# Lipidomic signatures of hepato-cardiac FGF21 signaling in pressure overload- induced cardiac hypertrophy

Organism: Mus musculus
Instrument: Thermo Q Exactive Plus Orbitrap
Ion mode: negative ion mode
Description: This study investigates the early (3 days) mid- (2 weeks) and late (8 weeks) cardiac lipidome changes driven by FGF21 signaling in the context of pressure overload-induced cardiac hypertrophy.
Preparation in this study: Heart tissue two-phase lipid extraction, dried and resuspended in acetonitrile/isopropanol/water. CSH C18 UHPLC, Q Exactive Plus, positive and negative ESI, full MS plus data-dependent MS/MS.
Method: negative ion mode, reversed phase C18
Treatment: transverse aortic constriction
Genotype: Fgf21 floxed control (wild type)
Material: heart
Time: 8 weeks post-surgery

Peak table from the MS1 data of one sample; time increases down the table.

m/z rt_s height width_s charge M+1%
265.148 1130 7.4e5 103 - -
231.931 1139 6.2e5 6 - -
203.940 1146 5.0e5 13 - -
204.940 1147 1.2e6 15 1 4
202.939 1147 8.5e5 19 - -
201.940 1147 8.3e5 15 - -
206.942 1147 5.0e5 16 - -
158.974 1147 2.8e6 23 1 4
198.941 1147 8.2e5 15 1 3
159.884 1149 4.9e5 15 - -
161.884 1149 7.8e5 31 - -
155.886 1149 4.4e5 15 - -
158.885 1150 4.9e5 21 - -
158.892 1151 6.3e5 49 - -
192.889 1151 4.7e5 15 - -
164.894 1152 6.6e5 51 - -
